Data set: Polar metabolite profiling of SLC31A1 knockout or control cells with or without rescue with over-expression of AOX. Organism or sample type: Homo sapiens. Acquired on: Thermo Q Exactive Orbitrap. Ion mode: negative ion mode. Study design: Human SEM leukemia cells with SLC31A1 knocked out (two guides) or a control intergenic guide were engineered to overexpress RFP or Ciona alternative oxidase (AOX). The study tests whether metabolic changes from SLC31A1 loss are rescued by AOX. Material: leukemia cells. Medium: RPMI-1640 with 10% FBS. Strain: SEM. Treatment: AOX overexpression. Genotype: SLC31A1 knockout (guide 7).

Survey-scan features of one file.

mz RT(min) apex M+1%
469.083 9.18 1.2e5 -
301.043 9.18 1.1e5 -
583.116 9.18 1.1e5 -
284.268 9.18 9.7e4 -
175.085 9.20 1.4e6 -
121.030 9.20 6.0e5 -
221.031 9.20 4.2e5 -
142.015 9.20 2.2e5 -
137.036 9.20 2.0e5 -
682.133 9.20 1.8e5 -
241.218 9.20 1.3e5 -
406.100 9.20 1.2e5 -
230.067 9.20 9.6e4 -
328.052 9.20 9.1e4 -
175.052 9.23 7.0e5 -
231.051 9.23 3.6e5 -
425.095 9.23 3.5e5 -
148.994 9.23 2.8e5 -
125.007 9.23 2.0e5 -
468.100 9.23 1.8e5 -
232.046 9.23 1.4e5 -
260.992 9.23 1.2e5 -
593.119 9.23 1.1e5 -
294.055 9.23 8.1e4 -
337.042 9.25 5.9e5 7
254.991 9.25 5.1e5 -
331.032 9.25 4.5e5 6
187.025 9.25 2.7e5 -
327.034 9.25 1.7e5 -
350.048 9.25 1.4e5 -
387.067 9.25 1.4e5 -
499.095 9.25 1.3e5 -
226.036 9.25 1.2e5 -
497.078 9.25 1.1e5 -
354.065 9.25 9.3e4 -
384.080 9.25 8.3e4 -
137.025 9.27 2.4e5 -
395.064 9.27 1.5e5 -
262.057 9.27 1.3e5 -
233.031 9.27 1.2e5 -
591.103 9.27 1.2e5 -
229.959 9.27 1.1e5 -
330.047 9.27 1.1e5 -
230.067 9.27 1.0e5 -
303.054 9.27 9.9e4 -
297.048 9.27 9.5e4 -
275.014 9.27 9.1e4 -
357.047 9.27 8.5e4 -
427.075 9.29 9.7e4 -
175.037 9.30 1.6e6 -
80.965 9.30 1.3e6 -
71.014 9.30 1.0e6 -
161.009 9.30 6.1e5 -
293.052 9.30 5.1e5 -
213.982 9.30 5.0e5 -
86.001 9.30 4.2e5 -
208.986 9.30 2.6e5 -
95.014 9.30 2.0e5 -
88.012 9.30 1.9e5 -
210.034 9.30 1.8e5 -
160.025 9.30 1.8e5 -
102.020 9.30 1.6e5 -
426.098 9.30 1.0e5 -
243.051 9.30 1.0e5 -
433.062 9.30 1.0e5 -
241.036 9.30 9.4e4 -
421.100 9.30 8.4e4 -
175.088 9.32 1.6e6 -
165.020 9.32 4.1e5 -
178.992 9.32 3.8e5 -
405.068 9.32 3.7e5 -
336.066 9.32 2.8e5 -
302.052 9.32 2.4e5 -
175.315 9.32 1.9e5 -
317.033 9.32 1.9e5 -
389.035 9.32 1.3e5 -
94.030 9.32 1.2e5 -
273.007 9.32 1.0e5 -
439.112 9.32 1.0e5 -
399.080 9.32 9.4e4 -
355.052 9.32 8.3e4 -
575.109 9.32 8.2e4 -
609.116 9.32 7.5e4 -
426.956 9.34 1.1e6 -
428.953 9.34 8.6e4 -
201.021 9.35 4.5e5 -
147.043 9.35 1.8e5 -
276.073 9.35 1.7e5 -
451.092 9.35 1.7e5 -
503.079 9.35 1.4e5 -
362.110 9.35 1.3e5 -
410.029 9.35 1.2e5 -
493.064 9.35 1.0e5 -
490.073 9.35 9.9e4 -
294.084 9.35 9.7e4 -
253.057 9.35 9.6e4 -
393.093 9.35 9.3e4 -
537.111 9.35 7.7e4 -
175.085 9.37 9.9e5 -
257.981 9.37 7.0e5 -
74.025 9.37 5.5e5 -
361.023 9.37 4.2e5 -
104.035 9.37 3.5e5 -
273.025 9.37 2.8e5 -
278.999 9.37 2.5e5 -
381.982 9.37 2.5e5 -
344.062 9.37 2.3e5 -
570.999 9.37 2.2e5 -
96.978 9.37 2.2e5 -
183.030 9.37 2.0e5 -
151.051 9.37 1.9e5 -
535.027 9.37 1.7e5 -
279.073 9.37 1.6e5 -
164.036 9.37 1.2e5 -
163.052 9.37 1.2e5 -
488.074 9.37 1.2e5 -
515.089 9.37 1.1e5 -
308.982 9.37 1.1e5 -
259.985 9.37 1.0e5 -
539.125 9.37 9.6e4 -
262.066 9.37 9.3e4 -
276.988 9.37 8.7e4 -
362.044 9.37 8.3e4 -
377.046 9.37 7.5e4 -
112.988 9.40 1.3e6 -
152.060 9.40 9.8e5 -
102.056 9.40 6.7e5 -
327.048 9.40 4.5e5 -
122.025 9.40 3.7e5 -
136.041 9.40 3.2e5 -
363.058 9.40 3.0e5 -
201.982 9.40 2.6e5 -
390.081 9.40 2.6e5 -
171.030 9.40 2.3e5 -
427.959 9.40 1.9e5 -
207.051 9.40 1.4e5 -
479.086 9.40 1.3e5 -
433.062 9.40 9.3e4 -
225.052 9.40 9.2e4 -
382.965 9.40 8.3e4 -
241.218 9.40 8.1e4 -
174.964 9.42 1.1e6 -
214.049 9.42 1.1e6 -
139.023 9.42 3.3e5 -
261.073 9.42 2.5e5 30
265.020 9.42 2.5e5 -
135.986 9.42 1.8e5 -
237.062 9.42 8.4e4 -
256.047 9.42 7.9e4 -
71.014 9.45 7.6e5 -
321.083 9.45 2.2e5 -
197.977 9.45 1.8e5 -
227.961 9.45 1.7e5 -
223.046 9.45 1.1e5 -
129.092 9.45 1.1e5 -
166.055 9.45 1.0e5 -
140.983 9.45 1.0e5 -
319.068 9.45 9.8e4 -
231.015 9.45 9.5e4 -
338.074 9.45 9.0e4 -
471.100 9.45 7.7e4 -
175.018 9.47 1.3e6 -
534.123 9.47 7.5e5 27
174.961 9.47 7.1e5 -
218.031 9.47 5.5e5 -
78.959 9.47 4.2e5 -
229.036 9.47 3.4e5 -
130.051 9.47 3.2e5 -
309.047 9.47 3.2e5 25
127.999 9.47 2.9e5 -
177.004 9.47 2.9e5 -
203.020 9.47 2.3e5 -
349.042 9.47 2.1e5 -
183.971 9.47 1.7e5 -
123.057 9.47 1.5e5 -
102.020 9.47 1.4e5 -
350.074 9.47 1.3e5 -
255.015 9.47 1.2e5 -
151.004 9.47 1.2e5 -
238.979 9.47 8.6e4 -
241.036 9.47 8.6e4 -
409.010 9.47 8.5e4 -
175.089 9.50 4.5e5 -
201.041 9.50 3.5e5 -
401.017 9.50 2.4e5 7
175.043 9.50 1.7e5 -
551.122 9.50 1.6e5 18
283.067 9.50 1.5e5 -
146.025 9.50 1.3e5 -
568.130 9.50 1.3e5 -
116.983 9.50 1.1e5 -
113.036 9.50 9.5e4 -
377.018 9.50 9.4e4 -
329.113 9.50 9.2e4 -
230.986 9.50 8.0e4 -
205.036 9.52 3.4e5 -
393.068 9.52 2.6e5 -
95.962 9.52 1.9e5 -
358.092 9.52 1.8e5 -
185.969 9.52 1.3e5 -
143.072 9.52 1.2e5 -
156.031 9.52 1.1e5 -
321.066 9.52 8.7e4 -
297.083 9.52 8.2e4 -
438.087 9.52 8.0e4 -
550.118 9.54 6.0e5 -
168.043 9.55 1.1e6 -
122.985 9.55 3.4e5 -
132.030 9.55 3.2e5 -
218.036 9.55 3.1e5 -
154.028 9.55 2.5e5 -
154.003 9.55 2.3e5 -
242.080 9.55 2.3e5 -
114.020 9.55 1.7e5 -
118.051 9.55 1.6e5 -
213.002 9.55 1.6e5 -
171.103 9.55 1.6e5 -
256.237 9.55 1.6e5 -
155.035 9.55 1.6e5 -
228.064 9.55 1.4e5 -
179.046 9.55 1.3e5 -
121.041 9.55 1.2e5 -
140.035 9.55 1.2e5 -
144.030 9.55 1.1e5 -
157.087 9.55 1.1e5 -
220.033 9.55 1.1e5 -
114.056 9.55 1.0e5 -
365.074 9.55 8.1e4 -
137.041 9.57 8.2e5 -
306.056 9.57 3.9e5 -
152.012 9.57 2.4e5 -
433.082 9.57 2.1e5 -
145.051 9.57 1.8e5 -
413.067 9.57 1.6e5 -
115.040 9.57 1.5e5 -
167.035 9.57 1.3e5 -
280.036 9.57 1.0e5 -
308.069 9.57 1.0e5 -
120.999 9.57 9.9e4 -
175.051 9.57 9.8e4 -
154.051 9.57 9.6e4 -
286.051 9.57 8.1e4 -
181.015 9.57 7.7e4 -
374.086 9.59 5.5e5 17
477.070 9.59 2.3e5 -
495.080 9.59 1.9e5 -
319.031 9.60 1.2e6 12
686.126 9.60 5.6e5 24
72.993 9.60 2.7e5 -
247.094 9.60 2.5e5 -
225.065 9.60 2.3e5 -
331.049 9.60 2.3e5 -
153.990 9.60 2.2e5 -
118.999 9.60 2.0e5 -
96.009 9.60 1.7e5 -
193.062 9.60 1.4e5 -
467.105 9.60 1.2e5 -
185.082 9.60 1.1e5 -
412.065 9.60 1.0e5 -
525.037 9.60 9.6e4 -
125.995 9.60 9.0e4 -
153.067 9.60 8.9e4 -
689.130 9.60 8.7e4 -
184.038 9.60 8.7e4 -
390.105 9.60 7.9e4 -
494.083 9.60 7.4e4 -
431.077 9.62 8.5e5 22
307.065 9.62 9.7e5 -
112.988 9.62 9.3e5 -
475.067 9.62 6.0e5 -
251.024 9.62 3.7e5 -
319.079 9.62 3.4e5 -
193.008 9.62 2.6e5 -
200.998 9.62 2.1e5 -
566.115 9.62 2.1e5 36
154.004 9.62 2.0e5 -
189.041 9.62 1.8e5 -
405.029 9.62 1.3e5 -
129.056 9.62 1.2e5 -
150.002 9.62 1.2e5 -
300.050 9.62 1.1e5 -
168.013 9.62 1.1e5 -
154.994 9.62 9.8e4 -
153.946 9.62 9.5e4 -
226.084 9.62 7.9e4 -
267.072 9.65 6.0e5 -
249.062 9.65 5.0e5 -
100.041 9.65 3.3e5 -
487.095 9.65 1.7e5 33
207.051 9.65 1.6e5 -
197.057 9.65 1.1e5 -
127.040 9.65 8.7e4 -
246.062 9.65 8.2e4 -
476.071 9.66 1.7e5 -
354.074 9.66 9.1e4 -
675.074 9.67 2.5e5 27
156.001 9.67 1.4e5 -
156.996 9.67 1.0e5 -
469.085 9.67 1.0e5 -
128.007 9.67 8.9e4 -
405.087 9.67 8.4e4 -
257.031 9.67 8.2e4 -
71.014 9.69 6.3e5 -
395.084 9.69 3.3e5 18
546.099 9.69 1.4e5 24
129.031 9.69 1.1e5 -
337.078 9.71 1.6e5 -
193.036 9.72 1.2e6 -
219.051 9.72 6.7e5 14
359.063 9.72 4.1e5 -
189.052 9.72 3.9e5 -
343.021 9.72 3.8e5 -
274.057 9.72 3.4e5 15
353.073 9.72 2.6e5 -
153.990 9.72 1.8e5 -
301.069 9.72 1.3e5 -
129.024 9.72 1.1e5 -
457.057 9.72 1.1e5 -
157.051 9.72 8.8e4 -
334.126 9.72 8.5e4 -
129.092 9.72 7.5e4 -
229.012 9.74 2.5e5 -
381.045 9.74 1.1e6 10
119.035 9.74 7.0e5 -
149.046 9.74 1.5e5 -
336.106 9.74 1.3e5 -
208.047 9.74 9.7e4 -
174.013 9.74 9.5e4 -
439.053 9.74 8.6e4 -
268.076 9.74 7.9e4 -
257.982 9.76 3.9e5 -
511.075 9.76 1.1e5 -
465.069 9.76 8.3e4 -
353.054 9.76 7.6e4 -
275.041 9.77 1.5e6 12
217.036 9.77 4.4e5 -
428.058 9.77 4.3e5 -
221.031 9.77 3.0e5 -
93.035 9.77 2.3e5 -
584.125 9.77 1.8e5 -
523.074 9.77 1.5e5 -
382.081 9.77 1.4e5 -
446.075 9.77 1.3e5 -
529.085 9.77 1.3e5 -
124.040 9.77 1.2e5 -
411.060 9.77 1.0e5 -
427.110 9.77 1.0e5 -
421.043 9.77 9.3e4 -
78.959 9.79 5.3e5 -
166.044 9.79 2.1e5 -
129.014 9.79 1.7e5 -
598.038 9.79 1.6e5 12
90.028 9.79 1.3e5 -
423.040 9.79 1.2e5 -
168.013 9.79 9.4e4 -
375.058 9.79 8.0e4 -
266.060 9.79 7.9e4 -
355.053 9.79 7.4e4 -
318.047 9.81 1.3e5 -
408.048 9.82 1.1e6 -
426.056 9.82 8.6e5 -
347.043 9.82 6.3e5 -
390.037 9.82 5.4e5 -
228.052 9.82 5.0e5 15
447.992 9.82 3.9e5 27
443.014 9.82 3.2e5 -
425.004 9.82 2.2e5 -
429.059 9.82 1.8e5 -
289.056 9.82 1.8e5 -
248.078 9.82 1.6e5 -
395.027 9.82 1.5e5 -
421.073 9.82 1.4e5 -
217.016 9.82 1.4e5 -
377.018 9.82 1.3e5 -
360.067 9.82 1.1e5 -
441.050 9.82 1.0e5 -
350.036 9.82 9.1e4 -
345.084 9.82 9.1e4 -
801.120 9.82 8.5e4 -
366.057 9.82 8.3e4 -
271.105 9.82 8.3e4 -
319.049 9.82 7.9e4 -
377.054 9.82 7.5e4 -
640.031 9.84 1.4e5 20
381.544 9.84 8.2e4 -
346.057 9.84 1.0e6 -
245.972 9.84 9.8e5 8
134.047 9.84 6.2e5 -
73.029 9.84 4.3e5 -
290.968 9.84 2.7e5 -
364.058 9.84 1.9e5 -
197.977 9.84 1.9e5 -
153.031 9.84 1.7e5 -
177.004 9.84 1.3e5 -
481.039 9.84 1.3e5 -
103.040 9.84 1.2e5 -
112.999 9.84 1.1e5 -
329.052 9.84 1.1e5 -
303.054 9.84 1.1e5 -
185.009 9.84 1.0e5 -
